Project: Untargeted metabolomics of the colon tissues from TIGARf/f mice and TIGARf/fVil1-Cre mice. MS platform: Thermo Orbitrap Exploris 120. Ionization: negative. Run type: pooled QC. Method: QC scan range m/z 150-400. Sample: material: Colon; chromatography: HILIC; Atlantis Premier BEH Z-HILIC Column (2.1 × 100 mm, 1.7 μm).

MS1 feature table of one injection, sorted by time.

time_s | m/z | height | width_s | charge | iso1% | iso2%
347 | 192.911 | 3.5e4 | 106 | - | - | -
348 | 194.906 | 7.2e5 | 106 | - | - | -
348 | 232.011 | 1.4e5 | 2 | - | - | -
348 | 195.906 | 1.1e5 | 116 | 1 | 9 | 4
348 | 335.996 | 1.0e5 | 2 | 1 | 8 | -
348 | 272.883 | 9.2e4 | 114 | - | - | -
348 | 351.969 | 7.3e4 | 2 | - | - | -
348 | 253.992 | 7.2e4 | 2 | - | - | -
348 | 196.903 | 3.5e4 | 104 | - | - | -
349 | 259.022 | 8.0e4 | 3 | - | - | -
350 | 222.015 | 7.9e4 | 3 | - | - | -
350 | 243.997 | 6.5e4 | 3 | 1 | 6 | -
350 | 224.989 | 5.7e4 | 3 | - | - | -
350 | 328.974 | 5.6e4 | 3 | - | - | -
350 | 303.935 | 3.3e4 | 3 | - | - | -
350 | 326.000 | 1.7e5 | 3 | 1 | 9 | -
351 | 165.019 | 9.5e4 | 6 | 1 | 10 | -
354 | 259.022 | 5.2e4 | 3 | 1 | 8 | -
354 | 289.033 | 3.4e4 | 3 | 1 | 8 | -
361 | 204.988 | 3.3e4 | 6 | - | - | -
362 | 168.043 | 2.1e5 | 6 | 1 | 4 | 2
362 | 338.988 | 3.7e4 | 28 | - | - | -
365 | 259.022 | 1.3e5 | 3 | 1 | 7 | -
367 | 200.945 | 3.2e5 | 4 | - | - | -
367 | 282.948 | 2.9e5 | 4 | 1 | 5 | 4
367 | 260.873 | 1.5e5 | 3 | 1 | 9 | 9
367 | 285.923 | 1.2e5 | 5 | - | - | -
367 | 364.950 | 8.4e4 | 4 | 1 | 10 | 5
367 | 342.875 | 5.8e4 | 3 | 1 | 7 | -
367 | 203.920 | 4.7e4 | 4 | - | - | -
367 | 216.909 | 4.6e4 | 2 | - | - | -
367 | 367.924 | 3.5e4 | 4 | - | - | -
367 | 238.891 | 3.4e4 | 2 | - | - | -
367 | 258.904 | 3.3e4 | 4 | - | - | -
372 | 259.022 | 5.8e4 | 3 | - | - | -
377 | 232.925 | 3.8e4 | 109 | - | - | -
378 | 154.947 | 1.7e5 | 109 | - | - | -
382 | 263.475 | 3.5e4 | 9 | 2 | 26 | -
383 | 395.087 | 5.6e4 | 5 | 1 | 15 | -
394 | 353.004 | 3.0e4 | 3 | - | - | -
394 | 361.996 | 6.1e4 | 6 | 1 | 11 | 37
395 | 305.069 | 3.9e5 | 5 | 2 | 25 | -
395 | 272.089 | 1.1e5 | 5 | 1 | 10 | -
395 | 333.029 | 1.0e5 | 6 | 2 | 28 | -
395 | 166.984 | 5.3e4 | 178 | - | - | -
395 | 334.026 | 5.0e4 | 6 | 2 | 27 | -
395 | 306.067 | 3.0e4 | 4 | 2 | 28 | -
395 | 304.061 | 1.4e5 | 6 | - | - | -
395 | 191.020 | 7.3e4 | 69 | - | - | -
395 | 306.076 | 6.9e4 | 6 | 1 | 12 | 5
395 | 338.049 | 4.3e4 | 5 | 1 | 13 | -
400 | 296.999 | 3.3e4 | 13 | - | - | -
401 | 275.017 | 9.0e4 | 13 | 1 | 7 | -
409 | 192.973 | 3.6e4 | 75 | - | - | -
410 | 356.978 | 7.4e4 | 81 | - | - | -
414 | 274.976 | 6.7e4 | 71 | - | - | -
417 | 359.953 | 3.7e4 | 80 | - | - | -
423 | 201.025 | 3.4e5 | 76 | 1 | 13 | 15
424 | 283.029 | 4.8e4 | 70 | 1 | 19 | -
436 | 162.893 | 8.6e4 | 13 | - | - | -
436 | 242.873 | 7.1e4 | 13 | - | - | -
436 | 158.893 | 3.0e4 | 15 | - | - | -
437 | 238.870 | 1.3e5 | 13 | - | - | -
437 | 237.871 | 1.2e5 | 13 | - | - | -
437 | 234.872 | 1.1e5 | 13 | - | - | -
437 | 239.871 | 7.4e4 | 13 | - | - | -
437 | 236.870 | 7.0e4 | 12 | - | - | -
437 | 159.894 | 6.0e4 | 12 | - | - | -
437 | 160.893 | 5.6e4 | 13 | - | - | -
438 | 240.871 | 1.7e5 | 13 | - | - | -
438 | 164.895 | 3.6e4 | 13 | - | - | -
438 | 161.894 | 3.4e4 | 13 | - | - | -
438 | 156.895 | 4.9e4 | 13 | - | - | -
464 | 263.012 | 6.4e4 | 130 | - | - | -
469 | 390.000 | 3.3e4 | 151 | - | - | -
472 | 345.015 | 4.6e4 | 154 | - | - | -
474 | 307.998 | 3.9e4 | 152 | - | - | -
479 | 225.994 | 1.2e5 | 164 | - | - | -
512 | 368.976 | 3.4e4 | 73 | - | - | -
513 | 228.969 | 3.2e4 | 121 | - | - | -
514 | 328.984 | 7.5e4 | 110 | - | - | -
517 | 392.976 | 4.2e4 | 203 | - | - | -
522 | 246.981 | 1.3e5 | 112 | 1 | 8 | -
523 | 286.974 | 5.1e4 | 68 | - | - | -
530 | 204.971 | 5.7e4 | 69 | - | - | -
531 | 168.981 | 3.0e4 | 16 | - | - | -
532 | 331.959 | 8.4e4 | 76 | - | - | -
535 | 307.914 | 3.4e4 | 57 | - | - | -
539 | 249.956 | 4.9e4 | 68 | - | - | -
540 | 384.959 | 3.7e4 | 4 | - | - | -
543 | 289.948 | 6.1e4 | 59 | - | - | -
543 | 334.933 | 4.9e4 | 51 | - | - | -
547 | 168.982 | 3.0e4 | 8 | - | - | -
549 | 384.971 | 1.8e6 | 157 | - | - | -
550 | 154.947 | 1.4e5 | 41 | - | - | -
550 | 212.075 | 1.3e5 | 134 | - | - | -
551 | 234.981 | 7.5e4 | 118 | - | - | -
551 | 197.155 | 4.5e4 | 83 | - | - | -
552 | 292.923 | 3.3e4 | 43 | - | - | -
554 | 168.989 | 2.9e6 | 154 | - | - | -
